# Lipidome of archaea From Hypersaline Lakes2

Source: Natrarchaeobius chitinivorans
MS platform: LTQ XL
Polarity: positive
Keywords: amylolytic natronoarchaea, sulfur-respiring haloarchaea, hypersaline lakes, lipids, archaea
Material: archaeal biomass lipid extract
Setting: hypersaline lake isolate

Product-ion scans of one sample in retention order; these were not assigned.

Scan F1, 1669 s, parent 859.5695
(219.1116 12)
(221.1497 30)
(223.1218 10)
(265.0994 47)
(267.3304 16)
(309.3199 45)
(313.2781 62)
(353.1862 39)
(357.3511 75)
(358.3581 10)
(397.2914 50)
(399.1155 13)
(401.4171 15)
(441.4288 37)
(485.4403 25)
(507.3934 12)
(529.4600 22)
(533.2699 13)
(547.5405 18)
(551.6595 11)
(573.3338 13)
(577.1115 12)
(591.4188 12)
(595.6116 10)
(617.4141 22)
(635.4788 100)
(636.5570 10)
(665.2748 13)
(683.4733 10)
(727.6794 14)
(753.3582 14)
(771.5228 58)
(772.7193 12)
(815.6590 61)
(816.5933 12)
(841.5913 12)

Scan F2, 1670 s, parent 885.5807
(219.1728 10)
(221.1430 46)
(265.0746 63)
(295.3050 22)
(309.1832 33)
(311.3390 11)
(338.7845 12)
(353.1953 74)
(355.4010 17)
(383.2911 94)
(397.4247 25)
(415.3615 13)
(441.2776 46)
(485.3939 23)
(513.2678 14)
(529.5523 50)
(533.6042 12)
(557.5764 10)
(573.3151 21)
(577.6165 19)
(603.4431 10)
(617.5404 16)
(635.5271 100)
(636.4613 11)
(647.5524 15)
(648.4949 12)
(665.6707 9)
(691.4800 13)
(709.4554 11)
(753.7570 13)
(779.3856 11)
(797.5476 51)
(798.6246 19)
(841.6587 70)
(842.8570 10)
(867.6323 15)

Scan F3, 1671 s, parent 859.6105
(177.0867 27)
(219.2412 10)
(221.2304 32)
(223.2301 12)
(265.2186 53)
(267.2626 13)
(309.2573 46)
(311.2899 13)
(313.2830 72)
(353.3025 50)
(357.2141 82)
(358.3580 17)
(397.2919 43)
(401.2775 17)
(441.2994 48)
(485.5413 27)
(507.5386 8)
(529.2987 19)
(547.4049 16)
(551.5047 14)
(573.5486 10)
(577.5236 10)
(595.5179 22)
(635.4360 100)
(636.4560 26)
(639.7142 15)
(665.4894 10)
(683.5103 10)
(727.5870 25)
(728.6337 10)
(753.2864 20)
(771.5972 44)
(772.6055 22)
(815.5818 55)
(816.7702 13)
(841.2116 9)

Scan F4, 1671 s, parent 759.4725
(177.1350 76)
(221.2276 46)
(223.1636 10)
(228.2747 11)
(257.3083 67)
(265.3238 56)
(301.1786 81)
(309.1858 69)
(310.3677 11)
(327.2888 12)
(353.3101 86)
(397.2456 42)
(433.4142 16)
(441.3615 27)
(451.4933 15)
(477.2921 19)
(485.4258 37)
(495.5166 28)
(503.3377 23)
(529.4454 20)
(533.4397 11)
(539.5493 17)
(565.3221 16)
(573.3623 12)
(583.5648 11)
(591.4451 100)
(592.5986 20)
(609.2798 10)
(627.4869 21)
(653.2470 14)
(671.5247 82)
(672.5663 20)
(697.4871 16)
(715.4465 73)
(716.6946 19)
(741.3904 17)

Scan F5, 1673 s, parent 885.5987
(177.2078 20)
(265.3001 32)
(309.3536 50)
(339.2197 100)
(353.3159 56)
(371.2993 11)
(383.3677 64)
(384.3699 12)
(397.3758 60)
(425.4694 29)
(427.1838 25)
(441.3960 46)
(471.3110 16)
(485.2424 36)
(529.3421 30)
(547.5764 19)
(559.3646 34)
(573.3332 15)
(577.5012 18)
(591.5574 14)
(603.3961 22)
(621.5284 22)
(622.7685 12)
(635.4842 63)
(636.5821 33)
(647.5632 13)
(665.6227 14)
(709.7147 16)
(735.5598 12)
(753.7239 26)
(779.5958 21)
(797.6186 56)
(798.6746 19)
(841.7571 66)
(842.7170 13)
(867.5193 15)

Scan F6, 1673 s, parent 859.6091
(177.2232 24)
(221.2302 26)
(223.2318 13)
(265.2796 40)
(269.3262 10)
(309.2928 55)
(311.3813 16)
(353.2607 57)
(357.2493 100)
(358.4200 17)
(397.3607 37)
(441.2204 34)
(463.4492 14)
(485.4797 23)
(529.4399 26)
(533.1835 10)
(547.5941 17)
(551.4734 15)
(573.4816 14)
(577.3167 16)
(595.5382 19)
(617.3966 18)
(621.4428 11)
(635.5139 86)
(636.5121 18)
(639.7126 15)
(665.4192 23)
(683.5870 18)
(727.6603 14)
(728.8260 15)
(753.6480 11)
(771.6317 57)
(772.7133 18)
(815.6707 54)
(816.6736 17)
(841.3198 11)

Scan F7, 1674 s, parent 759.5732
(175.1190 12)
(177.1594 56)
(221.1576 40)
(223.2474 12)
(227.2841 84)
(228.2893 12)
(257.1861 72)
(265.2976 58)
(266.1999 9)
(301.2291 73)
(302.3712 13)
(309.1923 61)
(311.2688 10)
(353.3315 52)
(389.1296 9)
(397.3773 41)
(441.3777 34)
(485.3635 20)
(495.4926 24)
(503.4633 19)
(521.2341 10)
(529.4295 19)
(533.3819 9)
(539.4515 27)
(573.2778 12)
(583.6161 14)
(591.4582 100)
(592.4026 19)
(609.3582 10)
(627.6034 21)
(653.4042 10)
(671.5307 51)
(672.5473 19)
(715.6131 88)
(716.6270 12)
(741.4661 22)

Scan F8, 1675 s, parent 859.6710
(177.1619 32)
(219.1644 10)
(221.2124 33)
(223.2678 12)
(265.2732 58)
(269.3314 12)
(309.3251 49)
(313.2428 92)
(353.2380 53)
(354.1943 10)
(357.4109 100)
(397.4218 47)
(441.3561 54)
(485.2104 38)
(507.3939 10)
(529.4548 22)
(530.3925 10)
(533.5030 9)
(551.6942 23)
(573.3870 17)
(577.3627 15)
(591.4868 10)
(595.4658 21)
(617.4780 14)
(635.5299 100)
(636.4780 22)
(639.4583 26)
(683.6369 15)
(727.7222 29)
(753.2477 21)
(771.5690 68)
(772.6538 23)
(797.8242 12)
(815.8228 52)
(816.7905 19)
(841.5469 14)

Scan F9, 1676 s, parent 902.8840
(221.2189 3)
(265.2367 4)
(309.3149 5)
(311.3754 1)
(339.2198 4)
(353.2385 5)
(383.2542 4)
(397.3386 4)
(441.3524 3)
(485.3912 3)
(529.4454 2)
(547.3268 1)
(559.3226 1)
(573.4370 1)
(603.4907 3)
(617.5790 2)
(621.6434 1)
(635.5098 6)
(636.6050 2)
(647.3342 1)
(691.4418 1)
(746.7714 2)
(797.6099 2)
(798.6011 1)
(841.7589 3)
(842.6940 2)
(867.6714 1)
(883.7255 4)
(885.0367 14)
(885.6641 100)
(886.6262 53)
(887.6150 11)
(900.7377 11)

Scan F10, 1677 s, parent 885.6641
(219.1290 15)
(221.1108 33)
(223.2637 17)
(265.1931 50)
(267.2733 22)
(337.4060 17)
(339.3476 86)
(353.2753 68)
(354.3658 12)
(383.4288 62)
(397.2894 55)
(441.3733 37)
(469.2842 12)
(485.3297 49)
(515.6559 18)
(529.2620 24)
(533.5018 22)
(558.6088 11)
(559.4692 22)
(573.4866 19)
(591.5215 14)
(603.4402 14)
(617.2737 21)
(621.6877 22)
(635.4962 100)
(636.4531 26)
(665.5480 20)
(691.4563 19)
(709.6052 23)
(735.4671 13)
(753.7972 11)
(797.5451 71)
(798.6895 24)
(841.6722 90)
(842.6476 21)
(867.5491 27)

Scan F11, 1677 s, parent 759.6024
(161.1259 10)
(177.1590 39)
(221.2033 28)
(227.2325 100)
(228.2564 12)
(257.2337 48)
(265.2047 36)
(267.3015 11)
(301.1981 67)
(309.2607 46)
(345.2290 11)
(353.2490 42)
(389.3517 11)
(397.4359 22)
(441.3211 27)
(451.5107 16)
(477.4088 10)
(485.4255 20)
(495.5086 12)
(503.4534 11)
(529.3333 17)
(533.4855 15)
(539.5524 13)
(565.3561 14)
(573.4325 10)
(583.4764 10)
(591.4186 79)
(592.5023 18)
(609.3582 9)
(627.5010 18)
(653.2751 10)
(671.4496 49)
(672.5712 15)
(715.5598 41)
(716.7459 14)
(741.6086 12)

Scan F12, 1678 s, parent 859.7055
(177.1641 24)
(223.2116 9)
(265.2194 57)
(267.3181 12)
(309.3163 70)
(313.3728 66)
(314.2193 13)
(353.2347 57)
(355.3943 12)
(357.2689 96)
(397.3961 49)
(399.3625 16)
(441.3130 74)
(442.2982 10)
(445.3721 13)
(485.3096 45)
(507.4083 10)
(529.4858 32)
(547.4535 10)
(551.5090 24)
(573.4210 16)
(577.4707 16)
(595.4933 15)
(621.4224 14)
(635.4279 100)
(636.6125 24)
(639.3499 12)
(665.5936 15)
(683.5930 13)
(709.3669 19)
(727.4468 20)
(771.6867 55)
(772.8409 18)
(815.6531 65)
(816.5975 23)
(841.5962 17)

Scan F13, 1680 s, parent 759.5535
(175.1346 6)
(177.1748 31)
(204.9755 7)
(215.2464 6)
(221.1961 33)
(227.2263 100)
(228.2334 10)
(265.2285 29)
(267.3314 9)
(301.2868 46)
(302.3199 10)
(309.2575 37)
(310.2951 9)
(311.3546 11)
(345.1330 7)
(353.2296 23)
(359.4091 7)
(397.1350 27)
(441.3882 18)
(451.3742 11)
(485.3049 19)
(495.5222 10)
(529.2731 10)
(533.5085 10)
(565.3968 7)
(583.5353 9)
(591.4280 55)
(592.5163 15)
(627.7338 17)
(653.3181 10)
(671.5007 39)
(672.5884 16)
(715.5057 48)
(716.4990 10)
(740.9528 9)
(741.6618 9)

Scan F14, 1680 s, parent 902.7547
(221.2595 3)
(265.2588 4)
(295.3498 1)
(309.2572 4)
(337.4014 2)
(339.3435 5)
(353.3979 4)
(383.1721 4)
(384.3303 1)
(397.3795 4)
(441.3129 3)
(485.4064 3)
(529.4123 1)
(547.3645 2)
(559.4373 1)
(603.6899 4)
(621.5739 2)
(635.4482 7)
(636.4398 2)
(647.3225 1)
(745.8981 2)
(746.8989 3)
(753.5247 1)
(797.6671 2)
(798.7144 2)
(841.6443 2)
(867.7495 1)
(883.6113 8)
(885.0922 12)
(885.7299 100)
(886.7064 49)
(887.6734 4)
(900.0606 14)
(900.8655 10)

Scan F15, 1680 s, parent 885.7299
(221.1868 42)
(265.3047 47)
(295.2668 33)
(309.2464 78)
(337.4002 21)
(339.3323 71)
(353.1454 44)
(383.3931 64)
(384.3965 16)
(397.4126 53)
(399.2896 17)
(415.2590 16)
(441.3528 42)
(471.5280 19)
(485.4598 41)
(486.2324 13)
(529.4870 23)
(533.6138 18)
(573.4406 17)
(577.4086 19)
(601.5839 13)
(603.7349 18)
(617.3649 26)
(621.6557 34)
(635.4870 91)
(636.5942 24)
(647.6246 19)
(665.4631 24)
(690.9844 20)
(710.6027 13)
(779.5654 17)
(795.8181 13)
(797.6284 100)
(798.6185 15)
(841.6398 86)
(883.6409 21)

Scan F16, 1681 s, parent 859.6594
(177.2270 30)
(221.1752 34)
(265.1752 63)
(267.2672 22)
(309.3098 52)
(313.2546 80)
(314.3081 12)
(353.2809 49)
(357.2922 100)
(358.3902 11)
(397.2740 36)
(401.2442 10)
(441.3781 49)
(445.4131 13)
(485.2419 20)
(529.4785 27)
(533.4076 11)
(547.3898 19)
(551.3627 14)
(573.3768 15)
(577.4187 16)
(595.6835 11)
(617.2195 11)
(621.4945 12)
(635.5117 96)
(636.5618 23)
(639.6690 9)
(665.3384 17)
(683.5998 15)
(709.5112 10)
(727.6500 17)
(753.5179 11)
(771.6406 43)
(772.7009 17)
(815.5731 65)
(816.5742 17)

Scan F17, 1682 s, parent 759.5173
(175.1022 6)
(177.1753 35)
(219.1755 6)
(221.1347 19)
(223.2211 9)
(227.2144 100)
(257.2951 22)
(265.2747 31)
(301.2164 32)
(302.2968 7)
(309.2689 33)
(345.2750 8)
(353.3294 36)
(359.3889 9)
(397.3603 24)
(398.4603 7)
(441.3805 15)
(451.4632 11)
(485.3459 9)
(495.4513 10)
(503.5313 6)
(521.3094 12)
(529.4160 11)
(533.3607 17)
(539.6540 7)
(573.4296 11)
(591.3952 68)
(592.3731 15)
(609.4710 12)
(627.4070 18)
(653.2422 7)
(671.5622 35)
(672.5698 10)
(715.5144 52)
(716.5534 10)
(741.5135 7)

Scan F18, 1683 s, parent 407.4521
(133.1675 8)
(239.1542 9)
(257.2860 3)
(301.1645 2)
(360.3325 100)

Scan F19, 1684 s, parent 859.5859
(177.1723 29)
(221.2630 30)
(265.2015 41)
(267.2612 15)
(309.2271 42)
(310.1740 8)
(311.3535 20)
(353.3809 30)
(355.3820 15)
(357.2612 100)
(397.3315 36)
(441.3961 59)
(485.4252 23)
(489.3387 13)
(503.4194 10)
(529.4357 20)
(547.2802 11)
(551.6961 24)
(573.3670 14)
(577.4328 22)
(591.4268 10)
(595.3098 9)
(617.4053 11)
(635.4162 93)
(636.4196 16)
(639.5787 14)
(665.5296 20)
(683.5840 10)
(727.6582 14)
(728.7232 9)
(753.5700 24)
(771.5873 47)
(772.5443 20)
(815.6815 74)
(816.7453 19)
(841.6317 13)

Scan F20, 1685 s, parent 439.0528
(155.0474 5)
(199.1877 11)
(199.8325 3)
(221.1429 40)
(221.7797 10)
(243.2928 22)
(251.7518 14)
(265.1266 29)
(265.8445 8)
(269.2708 5)
(273.9520 22)
(287.2698 8)
(289.8305 2)
(309.3234 10)
(311.3622 4)
(313.2303 21)
(314.2946 4)
(320.3489 2)
(326.9682 100)
(327.8945 5)
(333.2450 5)
(333.9272 3)
(341.7623 23)
(342.4173 7)
(353.2472 10)
(354.2584 2)
(357.3032 21)
(358.2354 6)
(363.8390 2)
(371.2601 5)
(385.9152 4)
(392.4695 2)
(395.0117 6)
(415.4921 23)
(429.4260 5)
(432.0759 9)

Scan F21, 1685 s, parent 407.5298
(177.2259 2)
(213.1520 1)
(221.1523 1)
(239.2722 13)
(240.2264 2)
(257.3090 3)
(301.2870 3)
(360.4073 100)
(361.3608 27)
(363.4375 2)

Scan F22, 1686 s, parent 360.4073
(261.2449 18)
(301.0243 100)
(343.2101 87)
(345.2812 61)

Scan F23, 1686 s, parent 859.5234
(177.0929 28)
(219.0941 9)
(221.2769 32)
(265.2108 55)
(309.2780 54)
(313.3633 74)
(353.2600 58)
(357.1971 92)
(358.1741 17)
(397.3509 43)
(401.6597 10)
(441.3003 27)
(485.4199 20)
(507.4080 9)
(529.3471 26)
(533.3328 24)
(547.5209 12)
(551.6151 14)
(573.1777 11)
(577.2428 15)
(595.5402 15)
(596.5139 9)
(621.4897 9)
(635.4727 100)
(636.6129 19)
(639.2944 10)
(665.4511 11)
(683.5724 16)
(727.5185 18)
(753.5434 18)
(771.5877 45)
(772.7260 10)
(815.6181 42)
(816.7803 20)
(841.3854 8)
(842.5784 9)

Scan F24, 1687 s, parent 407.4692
(89.0992 2)
(133.1299 7)
(221.1096 1)
(239.1816 11)
(301.2747 3)
(360.4012 100)
(362.4444 3)
(363.3619 2)

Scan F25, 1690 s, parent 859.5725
(219.1922 14)
(221.2745 37)
(265.2166 36)
(309.3223 62)
(313.3807 89)
(353.3389 41)
(357.2057 100)
(358.2819 9)
(397.2606 48)
(401.2654 13)
(441.3531 42)
(463.6630 12)
(485.3162 23)
(507.4880 11)
(529.3096 32)
(533.4056 11)
(547.4423 12)
(551.6248 15)
(573.3982 14)
(577.0272 19)
(591.4543 10)
(595.5450 24)
(617.3927 9)
(635.3322 74)
(636.6523 16)
(639.6056 15)
(665.5164 9)
(683.5455 10)
(727.4612 24)
(753.3591 9)
(771.7486 62)
(772.6708 28)
(815.5951 64)
(816.6687 24)
(839.4567 11)
(841.4833 15)

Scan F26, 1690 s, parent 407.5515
(113.0664 1)
(133.1517 54)
(134.1119 4)
(151.1968 2)
(181.0993 1)
(195.1954 2)
(213.2632 6)
(214.1862 2)
(221.0886 15)
(239.2286 100)
(257.1745 32)
(258.2880 5)
(270.8939 2)
(272.8325 2)
(292.9891 2)
(301.3146 23)
(338.2204 1)
(347.0677 2)
(362.4404 36)
(363.3495 13)
(387.6902 1)
(389.0186 9)
(391.3783 5)
(399.9881 2)
(405.3528 1)

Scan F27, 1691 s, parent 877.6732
(185.1056 1)
(196.7700 1)
(207.0726 3)
(225.0976 10)
(243.1653 4)
(280.8661 6)
(283.2003 2)
(337.3999 15)
(338.3640 1)
(340.3240 1)
(349.3581 1)
(355.3381 4)
(357.2465 42)
(373.0598 1)
(435.4448 12)
(451.4429 4)
(453.4477 13)
(463.2878 1)
(481.7396 3)
(523.4381 1)
(579.4442 7)
(580.3314 2)
(597.4495 70)
(598.5276 13)
(635.5785 3)
(653.7818 2)
(733.6281 100)
(734.6826 28)
(761.7328 17)
(762.8275 7)
(780.2455 1)
(814.7885 1)
(860.1506 1)
(875.7249 2)

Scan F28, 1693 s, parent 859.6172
(177.0746 19)
(221.1951 45)
(265.1272 61)
(267.2563 17)
(309.2665 59)
(311.3395 10)
(313.2467 67)
(314.2050 10)
(353.2889 68)
(357.3826 100)
(358.4438 16)
(371.4449 9)
(401.2889 10)
(441.3633 54)
(485.3885 28)
(507.5143 9)
(529.4303 14)
(532.6075 9)
(547.4933 9)
(551.5637 23)
(573.3083 10)
(577.2407 16)
(635.4717 90)
(636.4279 18)
(639.4819 19)
(665.4948 12)
(683.5323 15)
(709.3734 9)
(727.5359 18)
(753.5320 17)
(771.4749 51)
(815.7056 57)
(816.7653 9)
(839.6951 12)
(840.7368 10)
(841.8792 10)

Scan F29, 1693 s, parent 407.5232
(133.1094 4)
(239.2178 8)
(301.3187 2)
(360.4046 100)
(361.3807 25)
(362.3297 4)
(363.3779 1)
(389.2180 1)

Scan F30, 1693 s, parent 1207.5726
(429.1530 14)
(723.7309 17)
(820.9064 20)
(823.9265 15)
(906.9402 14)
(939.7922 21)
(986.0322 15)
(1001.8906 14)
(1009.6017 14)
(1038.3735 14)
(1056.9528 33)
(1069.5413 14)
(1111.9392 16)
(1116.6287 24)
(1117.5978 16)
(1135.4916 13)
(1148.0717 13)
(1159.5734 41)
(1160.7675 32)
(1163.8413 21)
(1165.9998 18)
(1169.9642 18)
(1171.2931 22)
(1172.1335 25)
(1174.0269 22)
(1177.1565 22)
(1182.0393 32)
(1187.0676 51)
(1187.9220 100)
(1188.8354 68)
(1189.9263 47)
(1190.9753 32)
(1197.4094 19)
(1201.5391 24)
(1204.8778 51)
(1205.9012 31)

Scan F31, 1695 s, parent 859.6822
(221.1594 45)
(265.2578 70)
(267.3153 19)
(309.2823 92)
(311.3282 20)
(313.2085 80)
(353.2309 67)
(355.3776 19)
(357.2884 95)
(358.2058 26)
(397.2001 38)
(441.4183 32)
(463.4664 14)
(485.3140 29)
(529.3627 39)
(547.6371 14)
(551.4512 31)
(573.5918 16)
(577.1262 14)
(595.5700 21)
(621.6565 15)
(635.5504 100)
(636.4953 25)
(639.6640 25)
(665.6498 13)
(683.4230 22)
(727.8105 18)
(728.7039 19)
(753.5211 15)
(771.6826 96)
(772.7349 40)
(815.6723 69)
(816.6011 14)
(839.5781 33)
(840.4785 15)
(841.3936 22)

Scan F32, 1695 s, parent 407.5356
(177.1647 1)
(239.2582 5)
(301.2850 1)
(360.4221 100)
(388.9406 1)

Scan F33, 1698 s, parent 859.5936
(177.1713 24)
(221.2093 34)
(223.1440 11)
(265.2693 40)
(267.2811 19)
(269.2770 18)
(309.2369 66)
(311.3619 21)
(353.2800 62)
(355.2613 16)
(357.2823 86)
(397.2116 49)
(400.9922 15)
(441.3114 46)
(485.3895 32)
(529.4523 41)
(533.2112 13)
(547.3945 17)
(551.5911 19)
(573.3728 21)
(595.6826 12)
(621.3742 16)
(635.6002 100)
(636.6313 21)
(639.5588 21)
(683.5650 17)
(709.3903 17)
(727.4625 20)
(753.4786 11)
(771.4330 54)
(772.7133 19)
(815.6509 80)
(816.7476 19)
(839.4103 29)
(840.5642 11)
(841.7761 14)

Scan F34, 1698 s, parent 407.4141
(89.0990 1)
(133.1387 2)
(239.2566 4)
(257.2895 1)
(360.4020 100)
(361.3879 27)
(362.4464 4)

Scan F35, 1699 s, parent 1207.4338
(406.4896 11)
(479.7321 12)
(504.2306 16)
(565.1457 15)
(769.4544 13)
(830.0754 13)
(985.7827 36)
(1004.5752 21)
(1068.2646 18)
(1069.7332 30)
(1070.6067 18)
(1080.7085 12)
(1093.8169 17)
(1125.8777 16)
(1137.1823 13)
(1139.4354 43)
(1145.2194 12)
(1145.9221 15)
(1156.9015 19)
(1160.1333 24)
(1167.7843 11)
(1169.2400 29)
(1170.0280 16)
(1170.9297 39)
(1173.7898 14)
(1181.5024 48)
(1182.3440 12)
(1184.3218 27)
(1186.3728 18)
(1188.0282 25)
(1188.7667 100)
(1189.9387 39)
(1190.7402 55)
(1195.9646 12)
(1198.2090 15)
(1204.9358 56)

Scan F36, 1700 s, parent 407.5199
(133.1066 2)
(239.1648 5)
(360.4283 100)
(361.4310 23)
(362.4036 3)

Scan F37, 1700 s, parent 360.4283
(314.9828 100)
(333.0665 74)
(343.1519 94)

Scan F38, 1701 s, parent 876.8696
(177.1842 2)
(221.1786 4)
(265.2322 4)
(267.2971 2)
(309.3176 5)
(313.3680 4)
(353.2818 5)
(355.4242 1)
(357.3239 8)
(397.3539 3)
(429.4263 3)
(441.3924 3)
(485.3241 3)
(529.5256 2)
(575.7446 2)
(576.9095 1)
(577.6539 3)
(591.2124 2)
(603.8067 2)
(635.4965 5)
(636.4922 1)
(645.5892 2)
(723.6032 3)
(771.6896 2)
(803.6445 2)
(815.6619 3)
(816.6680 2)
(839.6816 4)
(840.6726 2)
(841.6370 2)
(857.6328 8)
(858.8038 10)
(859.7155 100)
(860.6835 46)
(861.7532 3)
(874.9606 2)

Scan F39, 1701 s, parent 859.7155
(177.2143 24)
(219.1965 10)
(221.2722 54)
(265.0859 45)
(309.1647 48)
(311.3702 18)
(314.3691 16)
(353.2936 30)
(354.3581 11)
(355.3893 14)
(357.1473 100)
(397.3137 49)
(441.4592 19)
(485.3984 31)
(489.2878 11)
(529.4151 30)
(547.2746 12)
(551.7477 18)
(573.4767 15)
(578.3940 13)
(595.4814 19)
(621.4488 14)
(635.5568 70)
(636.5711 18)
(639.6409 15)
(665.4694 16)
(683.7277 17)
(727.6718 18)
(753.3997 14)
(771.5480 45)
(772.5722 21)
(815.6445 73)
(816.6324 12)
(839.2801 38)
(840.5840 22)
(841.4465 20)

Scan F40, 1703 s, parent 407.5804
(133.0776 2)
(239.2740 3)
(257.1863 1)
(360.4456 100)
